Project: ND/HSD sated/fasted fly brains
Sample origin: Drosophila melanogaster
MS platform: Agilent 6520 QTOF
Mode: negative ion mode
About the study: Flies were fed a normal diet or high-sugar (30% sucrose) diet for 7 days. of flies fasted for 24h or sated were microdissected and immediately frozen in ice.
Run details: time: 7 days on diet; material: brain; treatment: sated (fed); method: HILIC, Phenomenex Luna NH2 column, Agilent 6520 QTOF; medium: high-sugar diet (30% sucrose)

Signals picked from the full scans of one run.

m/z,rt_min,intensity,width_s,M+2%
210.925,0.93,3.0e3,61,-
232.924,1.17,7.8e3,76,-
1040.040,1.22,2.1e4,4,-
248.972,1.47,4.1e3,61,-
623.572,1.57,2.7e4,7,-
651.604,1.57,2.4e4,6,12
637.587,1.57,3.1e3,7,-
624.568,1.58,1.7e4,10,-
595.541,1.58,9.6e3,9,-
625.562,1.58,5.8e3,13,-
698.410,1.60,3.1e3,8,-
696.316,1.63,2.4e4,26,-
596.535,1.63,6.1e3,12,-
626.560,1.63,3.0e3,11,-
447.134,1.65,4.3e3,11,-
697.296,1.67,3.2e4,12,-
423.327,1.67,7.9e3,8,8
580.339,1.67,6.0e3,10,-
695.312,1.68,6.2e4,26,-
564.543,1.68,1.9e4,7,17
563.551,1.68,1.5e4,7,-
564.344,1.68,1.1e4,12,9
536.511,1.68,8.9e3,7,24
591.583,1.68,8.5e3,11,-
535.520,1.68,8.3e3,7,-
592.582,1.68,5.4e3,7,-
336.327,1.70,3.2e4,6,5
600.519,1.70,1.7e4,8,-
205.159,1.70,1.2e4,9,-
601.522,1.70,1.1e4,9,-
627.559,1.70,9.3e3,10,47
602.519,1.70,8.2e3,8,15
426.357,1.70,3.3e3,10,-
366.338,1.70,3.0e3,7,-
280.265,1.72,3.4e5,8,-
278.249,1.72,4.8e4,8,-
282.277,1.72,2.0e4,8,-
599.528,1.72,1.5e4,9,-
671.266,1.72,1.3e4,8,40
279.247,1.72,1.2e4,7,-
300.270,1.72,9.9e3,8,-
572.486,1.72,8.9e3,9,66
571.496,1.72,8.0e3,9,-
283.273,1.72,5.7e3,7,-
157.123,1.72,5.3e3,13,-
340.283,1.72,5.2e3,10,-
253.217,1.72,3.9e3,9,-
308.295,1.72,3.8e3,6,26
391.256,1.72,3.4e3,4,-
699.299,1.72,2.7e3,13,-
413.290,1.73,7.8e3,8,-
292.228,1.73,7.7e3,8,-
186.113,1.73,5.9e3,9,-
339.230,1.73,5.2e3,11,-
415.305,1.73,4.6e3,9,-
389.263,1.73,3.4e3,5,-
411.275,1.73,3.1e3,8,-
59.015,1.75,2.5e4,9,-
323.233,1.75,7.6e3,8,-
341.246,1.75,7.6e3,8,-
387.273,1.75,6.6e3,7,-
377.221,1.75,6.2e3,6,37
330.220,1.75,3.8e3,8,-
276.232,1.75,3.5e3,10,-
254.248,1.75,3.4e3,9,-
816.574,1.77,4.7e4,6,103
842.587,1.77,4.1e4,6,-
844.598,1.77,3.6e4,7,42
840.575,1.77,2.2e4,6,-
356.281,1.77,2.1e4,6,6
354.265,1.77,1.6e4,6,-
332.234,1.77,4.3e3,8,-
790.556,1.78,1.7e4,10,-
814.559,1.78,1.3e4,9,-
788.545,1.78,5.9e3,10,-
838.557,1.78,3.0e3,10,-
794.556,1.85,3.8e3,35,-
738.507,1.87,2.1e4,7,-
716.521,1.87,1.8e4,12,-
742.538,1.88,4.7e4,10,20
740.523,1.88,4.0e4,7,-
728.558,1.88,3.6e4,12,14
726.544,1.88,3.6e4,9,-
714.507,1.88,2.7e4,7,-
712.492,1.88,1.1e4,7,-
687.544,1.88,1.1e4,14,-
659.511,1.88,6.6e3,9,-
736.492,1.88,4.5e3,6,-
702.542,1.88,2.9e3,13,-
716.524,1.90,1.8e4,11,-
603.521,2.05,3.6e3,30,-
563.551,2.07,1.9e4,23,-
535.519,2.07,7.7e3,22,-
821.581,2.07,6.4e3,35,-
651.603,2.07,6.3e3,27,-
536.511,2.08,8.6e3,22,26
624.564,2.08,8.5e3,30,-
626.555,2.08,2.9e3,29,-
564.543,2.10,2.1e4,22,18
564.343,2.10,7.9e3,26,13
277.225,2.10,3.2e3,20,-
625.555,2.12,3.8e3,27,-
308.223,2.12,3.3e3,22,-
571.496,2.13,9.6e3,27,-
623.572,2.13,7.6e3,29,-
596.531,2.13,3.6e3,30,-
374.290,2.13,2.9e3,25,-
336.327,2.15,3.7e4,22,6
591.582,2.15,1.5e4,22,14
366.337,2.15,3.0e3,22,-
227.201,2.15,2.8e3,20,-
600.519,2.17,2.2e4,29,-
310.239,2.17,6.2e3,29,-
697.477,2.17,3.0e3,38,-
370.260,2.17,3.0e3,30,-
278.249,2.18,1.1e5,22,-
296.259,2.18,2.9e4,28,-
300.270,2.18,2.3e4,20,-
599.528,2.18,2.2e4,27,-
205.159,2.18,2.0e4,30,-
627.559,2.18,1.9e4,25,39
572.487,2.18,9.5e3,30,-
339.232,2.18,8.5e3,32,-
423.326,2.18,8.5e3,32,-
312.254,2.18,7.1e3,35,-
276.233,2.18,6.9e3,26,-
253.217,2.18,6.2e3,24,-
573.490,2.18,6.1e3,29,-
372.278,2.18,5.9e3,28,-
377.220,2.18,5.8e3,26,39
255.239,2.18,4.9e3,31,-
348.229,2.18,4.5e3,32,-
290.212,2.18,3.8e3,21,-
280.265,2.20,7.7e5,22,-
282.277,2.20,4.3e4,21,-
292.228,2.20,1.5e4,23,-
601.522,2.20,1.5e4,28,-
254.248,2.20,1.2e4,24,-
602.519,2.20,1.1e4,30,-
308.295,2.20,5.9e3,20,-
574.489,2.20,5.3e3,29,-
332.233,2.20,5.1e3,29,40
314.269,2.20,4.9e3,35,-
186.113,2.20,4.3e3,25,-
393.215,2.20,4.2e3,33,-
330.222,2.20,4.0e3,30,-
253.092,2.20,3.7e3,28,-
699.493,2.20,3.7e3,22,-
421.155,2.20,3.6e3,29,-
277.228,2.20,3.0e3,14,-
294.243,2.22,1.9e4,29,-
391.202,2.22,4.2e3,22,-
652.603,2.22,3.5e3,28,-
301.273,2.23,5.0e3,25,-
152.930,2.25,4.4e3,26,-
445.199,2.27,3.0e3,44,-
150.933,2.30,6.9e3,24,-
298.258,2.30,3.7e3,8,-
350.241,2.42,3.6e3,30,-
391.207,2.42,2.9e3,8,-
364.223,2.48,2.9e3,34,-
199.147,2.50,3.8e3,10,-
328.248,2.50,3.0e3,17,-
1001.919,2.53,1.1e4,24,-
967.999,2.53,7.6e3,17,-
1033.988,2.53,3.6e3,24,-
997.014,2.53,3.3e3,17,-
369.242,2.57,3.1e3,8,-
966.997,2.60,3.6e4,17,-
966.001,2.60,2.8e4,17,-
955.972,2.60,2.4e4,17,36
996.011,2.60,1.4e4,20,-
119.036,2.60,1.2e4,24,-
982.992,2.60,1.1e4,17,-
999.920,2.60,1.1e4,20,-
235.181,2.60,3.8e3,11,-
151.040,2.62,3.6e4,9,-
233.154,2.62,2.5e4,5,-
816.573,2.63,2.8e4,5,-
818.582,2.63,2.8e4,4,-
842.586,2.63,1.9e4,6,-
844.598,2.63,1.5e4,4,43
790.557,2.63,1.3e4,5,-
840.573,2.63,1.1e4,6,-
814.558,2.63,8.2e3,6,-
788.544,2.63,4.5e3,6,-
278.176,2.63,2.8e3,6,-
264.160,2.65,2.4e4,11,3
578.345,2.68,2.1e4,6,93
552.331,2.68,1.9e4,6,102
176.071,2.68,1.1e4,8,-
582.349,2.68,9.5e3,6,22
556.324,2.68,8.4e3,6,12
433.237,2.68,3.7e3,6,-
435.250,2.68,2.9e3,6,-
576.328,2.68,2.8e3,5,-
407.220,2.70,3.3e3,5,-
528.290,2.70,2.8e3,6,-
192.067,2.72,3.9e3,8,-
564.344,2.73,1.0e4,5,13
695.312,2.78,4.9e3,5,-
756.590,2.83,3.0e4,7,17
728.560,2.85,7.4e5,7,17
726.545,2.85,5.3e5,7,-
754.575,2.85,2.4e4,7,-
770.569,2.85,8.8e3,8,-
768.554,2.85,4.7e3,7,-
772.581,2.85,3.7e3,8,-
742.540,2.87,8.9e5,7,25
740.524,2.87,6.1e5,7,-
702.543,2.87,4.2e4,7,16
700.527,2.87,1.5e4,7,-
279.234,2.87,8.2e3,8,-
724.525,2.87,6.0e3,7,-
277.217,2.87,4.1e3,7,-
747.560,2.87,3.9e3,9,-
716.523,2.88,3.1e5,7,14
738.508,2.88,2.7e5,7,-
736.492,2.88,4.4e4,7,-
720.505,2.88,9.1e3,7,56
698.512,2.88,8.2e3,8,-
714.508,2.90,3.8e5,7,-
712.492,2.90,1.5e5,6,-
734.477,2.90,6.1e3,8,-
721.498,2.90,3.5e3,7,-
688.492,2.92,3.3e4,7,28
686.477,2.92,1.8e4,7,-
710.476,2.92,7.8e3,7,-
687.491,2.92,7.7e3,4,-
660.463,2.93,3.4e3,5,-
580.339,2.98,5.6e3,8,10
695.311,3.00,4.2e3,16,-
281.266,3.05,3.3e3,24,-
687.543,3.08,7.3e4,13,23
583.365,3.10,3.3e3,12,17
661.524,3.13,1.1e4,14,10
685.528,3.15,7.0e3,14,-
659.512,3.18,4.8e4,13,-
555.335,3.18,4.2e3,11,12
657.497,3.20,1.3e4,12,-
715.545,3.22,3.1e3,6,-
631.481,3.23,1.9e4,12,27
327.265,3.33,1.8e4,14,4
279.038,3.42,3.4e3,27,-
786.564,3.43,9.1e3,12,23
466.330,3.45,1.7e4,12,6
784.549,3.45,6.4e3,13,-
800.543,3.47,1.1e4,13,28
480.308,3.48,3.0e4,13,5
798.528,3.50,6.7e3,14,-
796.513,3.50,3.7e3,15,-
478.293,3.55,7.3e4,14,-
281.251,3.55,3.5e3,13,-
773.519,3.55,2.9e3,13,-
279.233,3.57,3.2e3,16,-
476.278,3.63,8.0e4,14,-
452.277,3.63,2.5e4,13,-
498.260,3.63,3.0e3,14,-
474.262,3.67,2.3e4,12,-
450.262,3.70,6.5e4,12,-
119.036,3.70,1.0e4,11,-
248.972,3.72,5.3e3,9,-
653.300,3.72,5.3e3,12,9
395.249,3.72,4.3e3,14,-
479.481,3.72,4.1e3,19,-
437.258,3.72,4.0e3,12,-
335.225,3.72,3.2e3,10,-
253.217,3.72,2.9e3,13,-
421.226,3.73,2.3e4,14,9
465.304,3.73,1.2e4,14,-
321.210,3.78,1.1e4,15,10
351.221,3.78,4.3e3,14,-
488.291,3.82,3.6e3,17,-
485.282,3.83,3.9e5,16,6
451.451,3.83,1.0e4,19,6
307.195,3.88,7.2e3,17,-
425.257,3.88,6.2e3,19,14
469.283,3.88,3.4e3,18,-
337.205,3.90,1.4e4,16,-
773.531,3.90,1.1e4,18,18
437.434,3.90,4.1e3,14,-
381.233,3.92,1.0e4,18,-
771.517,3.93,2.5e4,15,-
423.420,3.95,1.7e4,16,-
769.501,3.98,1.5e4,16,-
747.515,3.98,9.3e3,16,14
767.486,3.98,3.5e3,15,-
745.504,4.00,2.3e4,15,-
424.423,4.00,5.5e3,16,-
293.178,4.02,7.9e4,13,7
743.501,4.02,8.8e3,13,-
323.190,4.02,7.1e3,14,-
367.216,4.02,7.0e3,10,-
465.434,4.02,3.5e3,12,-
411.240,4.02,3.4e3,15,-
353.201,4.03,2.0e4,13,7
250.144,4.03,1.0e4,12,-
409.404,4.03,5.4e3,15,-
309.173,4.05,2.7e4,12,-
395.388,4.07,2.7e4,15,7
397.226,4.07,1.1e4,13,10
441.252,4.07,5.9e3,12,9
719.486,4.08,4.7e3,15,29
279.163,4.10,9.0e3,17,-
339.199,4.13,5.2e4,16,8
381.373,4.13,7.1e3,18,-
265.147,4.17,9.3e4,19,6
393.373,4.18,6.6e3,19,-
439.113,4.18,3.1e3,17,-
367.357,4.25,5.9e4,20,5
327.183,4.30,1.1e4,18,-
499.148,4.33,6.9e3,21,-
325.184,4.35,1.6e5,18,-
353.341,4.35,6.4e3,17,-
303.199,4.37,2.3e4,17,9
183.011,4.37,6.6e3,25,-
409.371,4.37,3.0e3,11,-
311.168,4.38,1.9e5,17,6
339.326,4.40,6.0e4,18,-
485.132,4.43,9.7e3,17,18
1040.039,4.48,3.5e4,4,5
325.308,4.55,4.4e3,16,-
471.117,4.57,5.4e3,20,23
297.152,4.58,8.2e4,17,7
275.168,4.58,5.6e4,20,6
248.972,4.58,5.6e3,31,-
311.294,4.62,2.1e4,22,-
449.133,4.62,6.4e3,22,-
130.087,4.75,6.8e3,39,-
215.032,4.75,5.6e3,39,-
297.278,4.78,7.6e3,22,-
806.988,4.78,3.8e3,45,-
309.157,4.78,3.1e3,24,-
232.923,4.80,3.5e3,37,-
309.279,4.82,5.1e3,22,-
283.264,4.92,7.4e5,20,2
379.251,4.93,2.0e4,20,15
365.263,4.93,3.5e3,16,-
377.234,5.03,6.4e3,21,-
1040.039,5.05,2.6e4,5,4
119.036,5.05,1.6e4,45,-
321.211,5.05,1.3e4,19,-
281.248,5.07,2.9e5,21,-
269.248,5.08,4.2e4,21,-
863.558,5.15,1.1e4,26,-
279.233,5.22,1.7e5,23,-
859.533,5.23,1.7e5,29,-
267.232,5.23,1.2e4,24,-
352.223,5.25,3.1e3,25,-
881.514,5.27,3.3e3,32,-
255.233,5.33,5.5e5,23,2
857.518,5.33,1.5e5,28,-
351.220,5.33,1.2e4,25,-
277.217,5.35,5.2e4,21,-
253.217,5.37,1.8e5,24,-
349.205,5.37,3.8e3,25,-
879.500,5.37,3.5e3,29,-
835.532,5.38,2.0e4,29,-
837.544,5.38,3.8e3,29,10
254.220,5.42,3.1e4,23,-
855.503,5.43,4.0e4,27,-
836.536,5.43,8.3e3,28,-
241.217,5.45,3.0e4,27,-
831.502,5.45,2.4e4,27,-
854.490,5.45,3.5e3,27,-
833.518,5.47,4.4e4,28,-
294.183,5.47,3.1e3,25,-
832.505,5.50,1.2e4,27,-
242.220,5.50,5.9e3,23,-
853.486,5.52,7.4e3,25,-
809.512,5.52,2.9e3,28,-
293.179,5.53,1.6e4,25,-
829.486,5.53,5.8e3,24,-
807.502,5.58,1.4e4,27,-
239.201,5.58,4.2e3,26,-
805.487,5.60,7.4e3,28,-
227.202,5.72,1.0e6,28,1
324.191,5.72,5.0e3,29,-
323.189,5.78,2.4e4,30,-
309.204,5.85,4.6e3,31,-
377.085,5.88,1.2e4,47,42
447.133,5.88,7.4e3,33,10
341.108,5.90,1.9e4,55,5
225.186,5.90,1.3e4,29,-
248.972,5.90,5.8e3,27,-
136.936,5.90,3.0e3,32,-
179.056,5.92,6.2e3,48,-
213.186,5.98,5.2e3,28,-
232.923,6.00,4.1e3,41,-
401.129,6.07,3.1e3,40,-
199.170,6.55,1.4e4,46,-
203.083,6.55,2.9e3,34,-
114.056,6.77,8.3e3,62,-
339.228,7.42,1.1e4,29,-
171.139,7.57,5.8e3,27,-
157.123,8.07,3.6e4,15,1
171.011,8.17,4.1e3,13,-
248.972,8.17,3.1e3,42,-
207.012,8.27,7.2e3,12,-
232.923,8.38,4.6e3,79,-
